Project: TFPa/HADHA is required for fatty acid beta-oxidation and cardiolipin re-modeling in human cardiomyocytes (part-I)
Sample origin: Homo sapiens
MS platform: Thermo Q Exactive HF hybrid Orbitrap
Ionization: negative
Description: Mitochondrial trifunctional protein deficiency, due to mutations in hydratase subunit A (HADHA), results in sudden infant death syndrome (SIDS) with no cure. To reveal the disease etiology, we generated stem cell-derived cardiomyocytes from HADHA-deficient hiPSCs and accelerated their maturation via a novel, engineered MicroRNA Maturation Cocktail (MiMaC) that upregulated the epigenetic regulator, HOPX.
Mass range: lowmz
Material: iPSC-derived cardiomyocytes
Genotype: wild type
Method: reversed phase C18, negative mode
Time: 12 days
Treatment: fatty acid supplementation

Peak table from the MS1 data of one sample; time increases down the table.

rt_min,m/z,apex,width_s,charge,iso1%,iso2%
0.62,448.2455,1.3e5,3,-,-,-
0.62,102.5573,1.3e5,2,-,-,-
0.62,105.3134,1.2e5,2,-,-,-
0.63,132.0192,6.1e5,49,-,-,-
0.63,202.9868,4.0e5,100,-,-,-
0.63,293.1759,3.2e5,2,-,-,-
0.63,141.0188,1.4e5,5,-,-,-
0.63,122.0348,2.6e5,23,-,-,-
0.64,134.8935,4.9e5,5,-,-,-
0.64,136.8905,2.0e5,11,-,-,-
0.65,365.1182,2.1e5,3,-,-,-
0.66,173.1036,1.7e5,13,-,-,-
0.68,619.2898,5.1e5,2,-,-,-
0.68,388.2606,1.7e5,2,-,-,-
0.68,225.1856,5.1e5,2,-,-,-
0.68,396.1458,1.5e5,3,-,-,-
0.68,448.2818,1.2e5,2,-,-,-
0.69,233.1031,2.4e5,2,-,-,-
0.71,374.2912,5.7e5,2,1,21,-
0.71,360.2756,1.5e5,2,-,-,-
0.71,350.2467,1.4e5,1,-,-,-
0.72,295.2278,1.4e5,3,-,-,-
0.72,197.0965,8.0e5,2,-,-,-
0.72,143.9145,6.9e5,17,-,-,-
0.72,340.2492,6.7e5,2,-,-,-
0.72,271.2278,6.2e5,2,1,16,-
0.72,453.2356,5.9e5,1,-,-,-
0.72,213.0882,2.8e5,3,-,-,-
0.72,225.1492,2.6e5,1,-,-,-
0.72,407.1875,2.1e5,2,-,-,-
0.72,162.8382,1.9e5,29,-,-,-
0.72,160.8410,1.8e5,28,-,-,-
0.72,212.0967,1.7e5,7,-,-,-
0.73,141.0001,4.2e5,13,-,-,-
0.73,297.2437,1.6e5,2,-,-,-
0.74,118.0399,5.1e5,8,-,-,-
0.74,139.0389,4.0e5,2,-,-,-
0.74,223.1700,3.2e5,2,-,-,-
0.75,120.0555,4.6e5,7,-,-,-
0.75,119.9458,5.1e5,12,-,-,-
0.77,121.9429,1.7e5,27,-,-,-
0.78,135.0347,1.4e5,25,1,16,-
0.79,144.0192,1.4e5,44,-,-,-
0.80,212.0206,5.8e5,4,-,-,-
0.80,212.1340,5.6e5,4,-,-,-
0.80,118.9683,1.2e5,13,-,-,-
0.81,143.9904,2.3e5,26,-,-,-
0.81,354.2650,1.5e5,4,-,-,-
0.84,325.1843,5.5e5,6,1,22,-
0.84,116.9713,3.3e5,27,-,-,-
0.86,208.3535,1.2e5,7,-,-,-
0.88,100.9323,8.5e5,4,-,-,-
0.90,212.0208,5.5e5,9,-,-,-
0.91,118.0398,4.7e5,7,-,-,-
0.92,212.9266,1.5e5,4,-,-,-
0.92,116.9333,1.4e5,13,-,-,-
0.93,569.2314,5.4e5,6,-,-,-
0.93,545.1869,5.3e5,6,1,30,30
0.93,356.2807,3.6e5,7,-,-,-
0.93,555.2156,2.5e5,6,1,34,-
0.93,273.0923,2.1e5,4,-,-,-
0.93,211.2289,1.4e5,2,-,-,-
0.94,572.2059,3.5e5,6,1,41,-
0.94,212.1274,3.0e5,4,-,-,-
0.94,212.1307,7.1e5,24,-,-,-
0.94,212.0147,4.7e5,7,-,-,-
0.94,212.0557,2.1e5,4,-,-,-
0.95,212.0900,3.8e5,21,-,-,-
0.95,570.2351,1.8e5,6,-,-,-
0.96,253.2171,5.1e5,6,-,-,-
0.96,456.3340,2.4e5,5,-,-,-
0.97,120.0555,4.8e5,14,-,-,-
0.97,141.0000,4.2e5,17,-,-,-
0.97,353.2124,3.2e5,6,1,29,-
0.97,100.9323,8.9e5,5,-,-,-
0.97,122.0347,2.3e5,4,-,-,-
0.98,480.3811,1.9e5,6,1,37,-
0.98,466.3651,1.6e5,5,1,37,-
0.99,339.1999,7.4e5,6,1,22,-
0.99,509.2887,2.9e5,4,1,24,-
0.99,483.3553,1.4e5,6,1,21,-
1.00,233.1544,3.8e5,4,1,19,-
1.00,297.2435,4.5e5,12,1,23,-
1.01,354.2650,1.2e5,4,-,-,-
1.02,181.0086,1.3e5,21,-,-,-
1.03,500.2787,3.7e5,5,1,27,-
1.03,358.2423,2.2e5,4,1,10,-
1.04,212.0522,1.3e5,5,-,-,-
1.05,303.2330,1.5e5,7,-,-,-
1.06,212.1326,6.9e5,4,-,-,-
1.06,133.0508,1.2e5,10,-,-,-
1.06,328.9844,1.2e5,7,-,-,-
1.07,140.9999,4.1e5,2,-,-,-
1.07,482.3488,2.7e5,4,-,-,-
1.08,279.2329,4.9e5,5,1,25,-
1.08,225.1856,4.1e5,5,1,16,-
1.09,250.1451,1.3e5,4,-,-,-
1.09,100.9323,9.7e5,9,-,-,-
1.09,299.0062,1.6e5,6,-,-,-
1.09,136.8906,1.4e5,11,-,-,-
1.10,118.0399,5.4e5,12,-,-,-
1.14,213.1855,3.2e5,5,1,18,-
1.16,528.2734,9.1e5,4,1,27,7
1.16,120.0555,4.7e5,7,-,-,-
1.16,212.0590,3.4e5,75,-,-,-
1.18,212.0220,3.1e5,3,-,-,-
1.19,212.0652,8.2e5,69,-,-,-
1.20,106.0398,5.4e5,17,-,-,-
1.20,546.2818,7.8e5,4,1,27,-
1.20,212.0157,6.5e5,9,-,-,-
1.20,522.2372,4.3e5,4,1,25,32
1.20,549.2562,2.8e5,4,1,13,-
1.20,628.2855,2.6e5,4,1,34,-
1.20,486.2603,2.6e5,4,1,23,-
1.20,532.2662,2.0e5,4,1,39,-
1.20,951.5469,1.8e5,2,1,46,-
1.20,116.0694,1.5e5,4,-,-,-
1.20,929.5657,1.5e5,3,1,42,-
1.20,604.2405,1.4e5,4,1,20,49
1.20,568.2639,1.2e5,3,-,-,-
1.20,622.2680,1.2e5,3,-,-,-
1.21,143.9145,5.3e5,14,-,-,-
1.21,132.0556,3.7e5,27,-,-,-
1.21,554.3466,2.0e5,3,1,35,-
1.21,212.0521,1.2e5,5,-,-,-
1.22,212.0933,2.5e5,12,-,-,-
1.23,251.2018,1.9e5,6,-,-,-
1.23,116.9274,9.2e5,6,-,-,-
1.23,143.9903,1.6e5,9,-,-,-
1.23,165.0401,1.4e5,5,-,-,-
1.26,112.9844,1.9e5,28,-,-,-
1.26,212.1291,6.7e5,4,-,-,-
1.26,301.1598,4.7e5,4,1,31,-
1.26,141.0000,4.7e5,29,-,-,-
1.26,212.0216,4.0e5,3,-,-,-
1.28,212.0966,1.6e5,3,-,-,-
1.29,444.3332,2.8e5,4,1,29,-
1.29,398.3278,2.1e5,4,1,17,-
1.29,540.3521,1.3e5,4,-,-,-
1.29,344.2806,3.3e5,4,1,24,-
1.30,299.2018,2.4e5,4,-,-,-
1.31,212.9269,1.4e5,5,-,-,-
1.31,211.2273,1.4e5,6,-,-,-
1.31,208.3502,1.4e5,4,-,-,-
1.31,215.8997,1.3e5,4,-,-,-
1.32,118.0398,5.5e5,10,-,-,-
1.32,212.0522,1.2e5,4,-,-,-
1.32,122.0348,2.4e5,27,-,-,-
1.32,116.9333,1.3e5,21,-,-,-
1.33,599.3209,9.2e5,5,1,26,9
1.33,301.2174,4.0e5,4,1,25,-
1.33,132.0556,3.8e5,42,-,-,-
1.33,622.3340,1.3e5,3,-,-,-
1.33,137.0345,1.2e5,11,-,-,-
1.34,540.3311,9.8e5,3,1,34,-
1.34,120.0555,5.0e5,18,-,-,-
1.34,480.3096,1.3e5,3,-,-,-
1.35,580.3625,4.5e5,3,1,21,-
1.35,452.2785,3.7e5,3,1,24,-
1.35,530.3022,3.4e5,3,1,29,21
1.35,524.2997,3.0e5,4,1,27,-
1.35,557.3226,1.5e5,3,1,16,-
1.35,556.3260,1.5e5,2,-,-,-
1.35,491.2394,1.5e5,3,-,-,-
1.35,211.2298,1.4e5,3,-,-,-
1.36,116.9333,2.2e5,5,-,-,-
1.38,266.1790,1.5e5,4,-,-,-
1.38,478.2942,1.3e5,3,-,-,-
1.38,123.9009,1.2e5,5,-,-,-
1.38,243.9530,1.2e5,4,-,-,-
1.41,277.2173,9.5e5,5,1,26,-
1.41,127.0001,7.1e5,10,-,-,-
1.42,132.0192,5.8e5,15,-,-,-
1.42,106.0398,5.7e5,4,-,-,-
1.42,212.0152,5.2e5,3,-,-,-
1.42,470.3487,2.8e5,3,1,26,-
1.42,311.2016,2.3e5,4,-,-,-
1.42,528.3095,1.7e5,2,-,-,-
1.42,424.3434,1.5e5,3,-,-,-
1.45,489.2600,3.7e5,4,1,31,-
1.46,186.1129,1.3e5,4,-,-,-
1.46,342.2473,1.3e5,5,-,-,-
1.48,130.0399,4.9e5,46,-,-,-
1.48,118.0035,2.0e5,95,-,-,-
1.48,171.1018,1.8e5,14,-,-,-
1.48,393.2952,1.3e5,4,-,-,-
1.48,116.9273,9.4e5,8,-,-,-
1.48,580.3624,5.6e5,4,1,34,-
1.49,212.1316,7.2e5,11,1,10,-
1.49,116.9712,2.8e5,19,-,-,-
1.50,478.2941,4.0e5,3,1,31,-
1.50,568.3624,7.1e5,3,1,33,7
1.50,554.3465,1.9e5,3,-,-,-
1.51,212.0967,1.2e5,11,-,-,-
1.52,538.3517,1.8e5,3,-,-,-
1.52,136.8905,1.3e5,8,-,-,-
1.53,327.2329,2.3e5,4,-,-,-
1.53,115.0289,1.3e5,29,-,-,-
1.56,127.0003,6.8e5,4,1,3,-
1.56,116.9273,9.4e5,3,-,-,-
